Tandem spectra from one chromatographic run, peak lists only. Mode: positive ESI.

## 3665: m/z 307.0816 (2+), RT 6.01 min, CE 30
#1 67.7029=6
#2 76.0219=5
#3 76.0397=23
#4 84.0446=96
#5 130.0494=100
#6 131.0446=7
#7 140.0160=5
#8 162.0212=6
#9 177.0321=23
#10 179.0477=14
#11 209.0046=5
#12 211.0196=5
#13 231.0423=31
#14 235.0194=14
#15 243.0423=9
#16 257.0753=9
#17 275.5653=8
#18 355.0721=24

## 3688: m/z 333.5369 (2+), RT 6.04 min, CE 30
#1 76.0397=36
#2 84.0447=100
#3 123.0550=40
#4 130.0494=97
#5 136.0612=42
#6 142.0316=44
#7 145.0602=15
#8 170.0264=25
#9 179.0478=19
#10 231.0423=42
#11 245.0579=24
#12 258.9817=22
#13 270.9821=17
#14 288.0629=21
#15 302.5254=31
#16 359.9923=23
#17 362.0080=15
#18 378.0028=19

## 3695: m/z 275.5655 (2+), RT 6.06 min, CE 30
#1 76.0219=39
#2 76.0397=31
#3 84.0446=100
#4 96.0445=33
#5 109.0521=28
#6 114.0547=23
#7 130.0494=53
#8 140.0158=79
#9 142.0319=22
#10 142.0492=53
#11 162.0211=40
#12 177.0321=36
#13 179.0477=74
#14 230.1375=27
#15 233.0580=25
#16 243.0423=96
#17 258.1321=29
#18 308.0893=68

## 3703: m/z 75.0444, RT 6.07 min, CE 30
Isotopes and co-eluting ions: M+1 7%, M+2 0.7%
#1 56.9653=1
#2 57.0341=11
#3 58.0293=2
#4 58.0657=1
#5 75.0445=100

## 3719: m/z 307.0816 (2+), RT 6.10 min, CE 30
#1 76.0397=24
#2 84.0447=100
#3 130.0494=98
#4 131.0446=6
#5 140.0159=6
#6 162.0212=6
#7 177.0320=25
#8 179.0477=15
#9 199.0700=5
#10 209.0039=5
#11 211.0193=5
#12 231.0423=32
#13 235.0194=17
#14 243.0419=12
#15 257.0760=8
#16 275.5659=5
#17 355.0721=22
#18 409.0833=5

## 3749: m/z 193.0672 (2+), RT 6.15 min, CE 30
#1 56.0501=43
#2 57.0535=1
#3 61.0112=6
#4 88.0218=19
#5 97.0286=2
#6 113.0231=1
#7 115.0210=3
#8 134.0267=2
#9 135.0436=3
#10 136.0613=100
#11 137.0659=4
#12 148.9886=2
#13 161.0264=2
#14 164.9838=6
#15 170.0646=43
#16 170.5660=5
#17 236.0768=5
#18 284.0797=11

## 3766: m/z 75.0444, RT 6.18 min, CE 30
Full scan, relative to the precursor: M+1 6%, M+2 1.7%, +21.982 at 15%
#1 56.9654=1
#2 57.0341=12
#3 58.0293=2
#4 58.0657=1
#5 75.0445=100

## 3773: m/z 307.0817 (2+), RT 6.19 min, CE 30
#1 76.0397=24
#2 84.0447=96
#3 130.0495=100
#4 131.0446=8
#5 140.0155=5
#6 162.0213=6
#7 177.0321=26
#8 179.0478=17
#9 199.0700=6
#10 209.0045=6
#11 231.0424=31
#12 235.0196=15
#13 243.0423=10
#14 257.0750=9
#15 275.5658=6
#16 298.5685=6
#17 307.0816=5
#18 355.0724=23

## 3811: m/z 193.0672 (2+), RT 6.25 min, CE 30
#1 56.0501=39
#2 57.0535=1
#3 61.0112=5
#4 88.0218=19
#5 97.0286=2
#6 115.0208=3
#7 134.0265=2
#8 135.0434=2
#9 136.0612=100
#10 137.0661=3
#11 161.0260=2
#12 164.9837=5
#13 170.0646=37
#14 170.5660=4
#15 171.0628=2
#16 236.0770=4
#17 284.0798=11
#18 285.0824=1

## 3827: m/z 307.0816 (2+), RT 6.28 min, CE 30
#1 76.0397=24
#2 84.0447=96
#3 130.0495=100
#4 131.0445=6
#5 140.0159=5
#6 162.0211=6
#7 177.0320=23
#8 179.0479=15
#9 209.0038=5
#10 211.0198=6
#11 231.0424=32
#12 235.0194=17
#13 243.0426=11
#14 257.0756=11
#15 275.5658=7
#16 298.5694=6
#17 307.0812=5
#18 355.0724=23

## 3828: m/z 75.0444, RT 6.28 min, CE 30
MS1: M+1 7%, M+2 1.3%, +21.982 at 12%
#1 56.9654=2
#2 57.0341=12
#3 58.0294=3
#4 58.0657=2
#5 75.0445=100

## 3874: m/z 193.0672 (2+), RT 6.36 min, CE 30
#1 56.0501=38
#2 57.0534=1
#3 61.0112=5
#4 88.0218=20
#5 97.0286=2
#6 113.0230=2
#7 115.0208=3
#8 134.0265=2
#9 135.0436=2
#10 136.0612=100
#11 137.0658=4
#12 148.9889=2
#13 161.0257=2
#14 164.9838=5
#15 170.0645=45
#16 170.5659=6
#17 236.0762=4
#18 284.0799=12

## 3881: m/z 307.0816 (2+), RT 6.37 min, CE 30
#1 76.0397=25
#2 84.0446=98
#3 130.0494=100
#4 131.0444=6
#5 131.0536=5
#6 140.0162=6
#7 162.0212=7
#8 177.0321=24
#9 179.0478=15
#10 199.0703=5
#11 209.0040=5
#12 211.0194=7
#13 231.0422=31
#14 235.0193=15
#15 243.0424=11
#16 257.0755=9
#17 298.5687=5
#18 355.0723=23

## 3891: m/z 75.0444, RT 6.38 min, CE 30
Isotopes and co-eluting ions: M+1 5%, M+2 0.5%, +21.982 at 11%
#1 56.9653=1
#2 57.0341=12
#3 58.0294=1
#4 58.0656=1
#5 75.0445=100

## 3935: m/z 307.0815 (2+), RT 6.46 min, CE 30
#1 76.0219=5
#2 76.0397=25
#3 84.0446=100
#4 102.0552=5
#5 130.0494=100
#6 131.0445=9
#7 131.0531=5
#8 162.0211=8
#9 177.0320=29
#10 179.0477=17
#11 209.0039=5
#12 211.0193=6
#13 231.0423=33
#14 235.0191=16
#15 243.0419=9
#16 257.0750=9
#17 275.5656=8
#18 355.0722=25

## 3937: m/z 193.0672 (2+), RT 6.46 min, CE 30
#1 56.0501=41
#2 61.0112=4
#3 88.0218=19
#4 97.0284=2
#5 115.0210=3
#6 134.0263=1
#7 135.0436=3
#8 136.0613=100
#9 137.0660=4
#10 148.9885=2
#11 161.0261=2
#12 164.9838=8
#13 170.0646=41
#14 170.5660=5
#15 171.0623=2
#16 211.9395=1
#17 236.0768=4
#18 284.0799=11

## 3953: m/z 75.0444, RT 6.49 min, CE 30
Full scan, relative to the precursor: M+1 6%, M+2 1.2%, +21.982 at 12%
#1 56.9654=1
#2 57.0341=12
#3 58.0293=2
#4 58.0657=1
#5 75.0445=100

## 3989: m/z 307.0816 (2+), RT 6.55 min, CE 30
#1 76.0397=27
#2 84.0446=95
#3 130.0494=100
#4 131.0445=7
#5 131.0529=6
#6 140.0161=6
#7 162.0213=6
#8 177.0321=25
#9 179.0477=16
#10 199.0707=5
#11 231.0422=33
#12 235.0195=14
#13 243.0417=9
#14 257.0758=9
#15 275.5650=6
#16 298.5691=6
#17 355.0719=23
#18 409.0807=5

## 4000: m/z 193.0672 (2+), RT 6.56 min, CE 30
#1 56.0501=43
#2 61.0112=5
#3 88.0218=19
#4 97.0285=2
#5 115.0209=3
#6 134.0266=2
#7 135.0437=2
#8 136.0612=100
#9 137.0658=4
#10 148.9890=4
#11 161.0260=2
#12 164.9838=14
#13 170.0646=42
#14 170.5660=6
#15 188.9239=2
#16 211.9397=2
#17 236.0764=4
#18 284.0797=12

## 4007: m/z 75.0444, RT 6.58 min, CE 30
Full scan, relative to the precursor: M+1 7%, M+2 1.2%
#1 56.9653=1
#2 57.0341=11
#3 58.0293=2
#4 58.0656=1
#5 75.0444=100

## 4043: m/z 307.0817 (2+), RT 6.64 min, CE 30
#1 76.0220=4
#2 76.0397=24
#3 84.0447=95
#4 130.0495=100
#5 131.0445=7
#6 140.0160=4
#7 162.0213=6
#8 177.0320=29
#9 179.0477=18
#10 209.0047=4
#11 211.0199=6
#12 231.0425=33
#13 235.0194=16
#14 243.0424=10
#15 257.0751=8
#16 275.5659=7
#17 298.5681=5
#18 355.0722=25

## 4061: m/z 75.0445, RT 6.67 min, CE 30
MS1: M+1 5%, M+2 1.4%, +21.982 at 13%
#1 56.9655=2
#2 57.0341=15
#3 58.0294=3
#4 58.0658=2
#5 75.0445=100

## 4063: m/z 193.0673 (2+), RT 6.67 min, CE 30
#1 56.0501=40
#2 61.0112=5
#3 88.0218=19
#4 97.0285=2
#5 115.0211=3
#6 134.0265=2
#7 135.0434=3
#8 136.0613=100
#9 137.0659=4
#10 148.9889=2
#11 161.0261=2
#12 164.9838=9
#13 170.0646=44
#14 170.5660=6
#15 171.0623=2
#16 211.9392=2
#17 236.0768=5
#18 284.0799=12

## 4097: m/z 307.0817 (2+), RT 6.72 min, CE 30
#1 76.0397=26
#2 84.0447=98
#3 130.0495=100
#4 131.0447=7
#5 140.0158=6
#6 142.0494=6
#7 162.0213=7
#8 177.0321=28
#9 179.0477=18
#10 199.0701=5
#11 211.0201=6
#12 231.0424=34
#13 235.0197=14
#14 243.0423=11
#15 257.0757=10
#16 275.5660=8
#17 298.5684=5
#18 355.0724=24

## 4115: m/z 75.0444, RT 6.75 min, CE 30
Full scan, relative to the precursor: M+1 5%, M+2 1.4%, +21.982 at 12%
#1 56.9653=1
#2 57.0341=10
#3 57.0534=1
#4 58.0294=2
#5 58.0658=1
#6 75.0445=100

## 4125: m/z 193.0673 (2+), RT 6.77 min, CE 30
#1 56.0501=40
#2 61.0112=5
#3 88.0218=20
#4 97.0286=2
#5 113.0234=1
#6 115.0212=3
#7 134.0266=2
#8 135.0436=2
#9 136.0613=100
#10 137.0657=4
#11 148.9888=1
#12 161.0257=2
#13 164.9839=6
#14 170.0646=40
#15 170.5661=6
#16 211.9400=1
#17 236.0768=4
#18 284.0798=10

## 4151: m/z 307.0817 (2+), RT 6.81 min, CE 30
#1 76.0221=6
#2 76.0397=25
#3 84.0447=96
#4 130.0495=100
#5 131.0447=8
#6 140.0159=7
#7 162.0211=7
#8 177.0322=27
#9 179.0477=19
#10 199.0709=5
#11 209.0043=5
#12 211.0209=6
#13 231.0425=32
#14 235.0194=17
#15 243.0429=10
#16 257.0760=10
#17 275.5667=5
#18 355.0718=21

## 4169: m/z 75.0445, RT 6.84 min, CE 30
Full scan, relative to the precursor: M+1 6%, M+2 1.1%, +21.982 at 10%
#1 56.9654=1
#2 57.0341=13
#3 58.0293=3
#4 58.0656=1
#5 75.0445=100

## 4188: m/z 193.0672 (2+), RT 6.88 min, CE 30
#1 56.0501=41
#2 57.0535=1
#3 61.0112=5
#4 88.0218=21
#5 97.0286=2
#6 113.0233=1
#7 115.0210=3
#8 134.0262=2
#9 136.0613=100
#10 137.0660=4
#11 161.0259=2
#12 164.9839=3
#13 170.0646=42
#14 170.5661=6
#15 171.0638=1
#16 236.0769=5
#17 284.0797=12
#18 285.0807=1

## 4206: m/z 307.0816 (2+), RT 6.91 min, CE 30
#1 76.0218=6
#2 76.0397=26
#3 84.0447=100
#4 130.0494=99
#5 131.0446=7
#6 140.0159=5
#7 162.0212=8
#8 177.0321=24
#9 179.0476=19
#10 199.0708=5
#11 211.0194=6
#12 231.0422=33
#13 235.0193=15
#14 243.0423=11
#15 257.0754=9
#16 275.5656=8
#17 298.5683=5
#18 355.0722=22

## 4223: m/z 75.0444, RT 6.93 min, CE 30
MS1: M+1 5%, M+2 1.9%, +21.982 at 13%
#1 56.9653=1
#2 57.0341=10
#3 58.0293=1
#4 58.0372=1
#5 58.0656=1
#6 67.9808=1
#7 75.0445=100

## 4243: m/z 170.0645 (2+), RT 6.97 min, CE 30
#1 55.0183=1
#2 56.0501=30
#3 61.0112=9
#4 83.0858=1
#5 84.0445=1
#6 88.0218=18
#7 89.0712=2
#8 97.0284=2
#9 110.0713=1
#10 113.0231=2
#11 115.0209=2
#12 124.0755=2
#13 136.0612=100
#14 137.0654=5
#15 142.0855=2
#16 152.0698=2
#17 152.0813=5
#18 236.0767=5

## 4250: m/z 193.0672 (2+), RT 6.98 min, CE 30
#1 56.0501=43
#2 57.0535=1
#3 61.0112=5
#4 88.0218=20
#5 97.0285=2
#6 113.0232=2
#7 115.0211=3
#8 134.0267=2
#9 136.0613=100
#10 137.0656=4
#11 161.0258=2
#12 164.9841=1
#13 170.0646=40
#14 170.5661=6
#15 171.0623=2
#16 236.0768=5
#17 284.0798=12
#18 285.0815=1

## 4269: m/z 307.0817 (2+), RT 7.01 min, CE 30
#1 76.0220=10
#2 76.0397=26
#3 84.0447=100
#4 130.0495=97
#5 131.0447=6
#6 140.0160=5
#7 162.0214=10
#8 177.0322=27
#9 179.0477=22
#10 199.0709=5
#11 211.0194=7
#12 231.0424=34
#13 235.0197=18
#14 243.0417=12
#15 257.0757=10
#16 275.5659=6
#17 355.0724=23
#18 409.0812=5

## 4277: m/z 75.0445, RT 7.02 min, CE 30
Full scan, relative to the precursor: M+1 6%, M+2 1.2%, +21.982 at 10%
#1 56.9655=1
#2 57.0341=11
#3 58.0294=3
#4 58.0657=1
#5 75.0445=100

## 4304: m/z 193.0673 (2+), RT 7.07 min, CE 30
#1 56.0501=42
#2 61.0112=5
#3 88.0218=20
#4 97.0285=3
#5 113.0231=1
#6 115.0213=3
#7 134.0264=2
#8 136.0613=100
#9 137.0655=4
#10 161.0259=2
#11 164.9838=2
#12 170.0646=43
#13 170.5661=6
#14 171.0621=2
#15 236.0767=4
#16 284.0798=11

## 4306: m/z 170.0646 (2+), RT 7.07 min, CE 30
#1 55.0185=2
#2 56.0501=29
#3 61.0112=10
#4 83.0859=2
#5 88.0218=19
#6 89.0713=2
#7 97.0286=2
#8 97.1014=2
#9 110.0711=2
#10 113.0231=2
#11 115.0210=3
#12 124.0754=2
#13 136.0613=100
#14 137.0660=3
#15 142.0857=2
#16 152.0699=2
#17 152.0813=5
#18 236.0767=6

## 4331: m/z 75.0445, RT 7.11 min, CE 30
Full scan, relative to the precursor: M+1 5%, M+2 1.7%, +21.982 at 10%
#1 56.9653=1
#2 57.0341=10
#3 58.0294=2
#4 58.0656=1
#5 75.0445=100

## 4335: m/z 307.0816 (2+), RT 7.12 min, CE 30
#1 76.0220=10
#2 76.0397=28
#3 84.0447=98
#4 85.0480=5
#5 130.0495=100
#6 131.0446=7
#7 140.0156=5
#8 162.0213=12
#9 177.0320=26
#10 179.0477=24
#11 209.0041=6
#12 211.0194=5
#13 231.0424=33
#14 235.0193=18
#15 243.0424=11
#16 257.0753=9
#17 275.5660=8
#18 355.0719=21

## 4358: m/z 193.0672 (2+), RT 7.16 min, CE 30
#1 56.0501=40
#2 61.0113=5
#3 88.0218=20
#4 97.0287=2
#5 115.0209=3
#6 134.0265=2
#7 135.0437=1
#8 136.0612=100
#9 137.0657=3
#10 148.9889=1
#11 161.0262=2
#12 164.9837=5
#13 170.0646=43
#14 170.5659=6
#15 171.0625=2
#16 211.9397=1
#17 236.0768=5
#18 284.0797=12

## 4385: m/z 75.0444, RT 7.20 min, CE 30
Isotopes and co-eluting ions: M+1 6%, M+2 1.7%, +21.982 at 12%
#1 57.0341=11
#2 58.0294=2
#3 58.0656=1
#4 75.0444=100

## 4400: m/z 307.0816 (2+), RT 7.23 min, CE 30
#1 76.0218=11
#2 76.0397=23
#3 84.0447=89
#4 130.0494=100
#5 131.0446=7
#6 162.0212=14
#7 177.0321=26
#8 179.0477=25
#9 211.0197=6
#10 231.0422=32
#11 233.0588=7
#12 235.0196=16
#13 243.0423=13
#14 257.0754=9
#15 275.5652=6
#16 298.5692=6
#17 307.0816=6
#18 355.0722=20

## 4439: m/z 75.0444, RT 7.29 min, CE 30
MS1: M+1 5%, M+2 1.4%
#1 56.9654=1
#2 57.0341=8
#3 58.0293=2
#4 58.0657=1
#5 75.0444=100

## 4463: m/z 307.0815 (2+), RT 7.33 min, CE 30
#1 76.0218=12
#2 76.0397=24
#3 84.0447=97
#4 130.0494=100
#5 131.0446=7
#6 140.0161=6
#7 162.0212=16
#8 177.0319=26
#9 179.0477=24
#10 209.0037=5
#11 231.0424=34
#12 233.0583=8
#13 235.0191=17
#14 243.0421=9
#15 257.0757=9
#16 275.5654=8
#17 298.5683=7
#18 355.0722=21

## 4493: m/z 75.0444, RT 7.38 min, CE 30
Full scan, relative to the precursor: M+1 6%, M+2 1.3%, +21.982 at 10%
#1 55.0548=1
#2 57.0341=9
#3 58.0293=2
#4 58.0657=1
#5 75.0444=100

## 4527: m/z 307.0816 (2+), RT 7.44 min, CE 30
#1 76.0219=16
#2 76.0397=24
#3 84.0447=100
#4 130.0495=97
#5 131.0446=7
#6 140.0155=6
#7 162.0212=16
#8 177.0320=27
#9 179.0477=31
#10 211.0196=6
#11 231.0424=33
#12 233.0592=7
#13 235.0196=15
#14 243.0421=11
#15 257.0761=9
#16 275.5664=8
#17 355.0720=24
#18 409.0827=6

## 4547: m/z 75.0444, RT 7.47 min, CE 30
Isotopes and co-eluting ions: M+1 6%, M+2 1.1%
#1 57.0341=10
#2 58.0293=2
#3 58.0656=1
#4 75.0445=100

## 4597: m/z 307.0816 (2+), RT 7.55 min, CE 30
#1 76.0219=18
#2 76.0397=24
#3 84.0446=98
#4 130.0494=100
#5 131.0446=8
#6 162.0211=19
#7 177.0319=27
#8 179.0476=32
#9 211.0196=5
#10 231.0423=33
#11 233.0582=11
#12 235.0195=16
#13 243.0421=11
#14 257.0753=10
#15 275.5658=7
#16 298.5694=5
#17 355.0718=20
#18 409.0831=5

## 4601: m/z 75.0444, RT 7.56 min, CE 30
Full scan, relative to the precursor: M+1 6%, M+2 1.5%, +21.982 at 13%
#1 57.0341=8
#2 58.0293=1
#3 75.0444=100

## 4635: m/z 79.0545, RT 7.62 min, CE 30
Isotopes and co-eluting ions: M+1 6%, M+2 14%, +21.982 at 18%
#1 50.0156=1
#2 51.0236=4
#3 53.0029=14
#4 53.0392=17
#5 53.9980=1
#6 55.0184=1
#7 56.9654=21
#8 61.0112=10
#9 62.0189=3
#10 62.9905=1
#11 63.9982=32
#12 67.5104=6
#13 71.0101=1
#14 76.5156=4
#15 77.0388=5
#16 79.0546=100

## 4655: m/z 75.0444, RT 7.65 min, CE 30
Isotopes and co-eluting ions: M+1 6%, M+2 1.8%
#1 56.9653=1
#2 57.0341=9
#3 58.0295=1
#4 58.0657=1
#5 75.0444=100

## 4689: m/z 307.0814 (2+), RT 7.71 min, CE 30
#1 76.0219=24
#2 76.0397=25
#3 84.0446=99
#4 130.0494=100
#5 131.0446=7
#6 140.0162=5
#7 162.0212=25
#8 177.0318=22
#9 179.0476=40
#10 209.0043=6
#11 211.0194=6
#12 231.0421=33
#13 233.0582=13
#14 235.0192=16
#15 243.0420=11
#16 257.0758=9
#17 275.5658=9
#18 355.0721=23

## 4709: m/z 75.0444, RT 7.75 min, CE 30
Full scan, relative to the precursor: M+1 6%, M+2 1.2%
#1 57.0341=9
#2 58.0294=1
#3 58.0657=1
#4 75.0444=100

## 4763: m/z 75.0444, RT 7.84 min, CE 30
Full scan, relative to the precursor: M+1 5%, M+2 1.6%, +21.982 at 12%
#1 57.0341=9
#2 58.0294=1
#3 75.0445=100

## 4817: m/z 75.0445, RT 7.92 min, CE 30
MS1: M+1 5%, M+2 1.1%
#1 56.9654=1
#2 57.0341=9
#3 58.0293=2
#4 58.0657=1
#5 75.0445=100

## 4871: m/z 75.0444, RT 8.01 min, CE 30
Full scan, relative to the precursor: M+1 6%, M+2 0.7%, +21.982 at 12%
#1 55.0547=1
#2 57.0341=8
#3 58.0294=1
#4 58.0657=1
#5 75.0444=100

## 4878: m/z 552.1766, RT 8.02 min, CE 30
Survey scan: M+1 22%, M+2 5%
#1 137.0452=7
#2 152.0560=100
#3 153.0593=3
#4 284.0974=7

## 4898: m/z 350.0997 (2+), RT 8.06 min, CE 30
#1 76.0219=19
#2 76.0396=7
#3 84.0446=12
#4 100.0215=8
#5 118.0319=54
#6 130.0494=12
#7 144.0108=3
#8 146.0264=23
#9 157.0423=3
#10 162.0212=11
#11 179.0476=6
#12 203.0475=100
#13 204.0508=6
#14 219.0753=6
#15 221.0580=24
#16 245.0577=5
#17 275.0680=11
#18 350.0997=14

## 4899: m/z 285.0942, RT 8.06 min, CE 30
#1 57.0341=2
#2 69.0338=1
#3 70.0655=2
#4 73.0288=2
#5 85.0286=2
#6 115.0386=2
#7 133.0490=4
#8 152.0560=100
#9 153.0399=26
#10 153.0592=77
#11 154.0433=1
#12 154.0605=4

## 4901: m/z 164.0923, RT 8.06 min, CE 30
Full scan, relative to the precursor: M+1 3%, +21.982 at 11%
#1 119.0491=1
#2 123.0437=1
#3 164.0924=100

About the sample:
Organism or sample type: Homo sapiens
Sample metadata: strain: RKO; treatment: nicotinamide 10 mM for 6 h, then pyruvate deprivation; method: positive mode, HSS T3 reversed phase; time: 72 h pyruvate deprivation; genotype: SIRT3 knockdown (shSIRT3); material: colorectal cancer cells
Project: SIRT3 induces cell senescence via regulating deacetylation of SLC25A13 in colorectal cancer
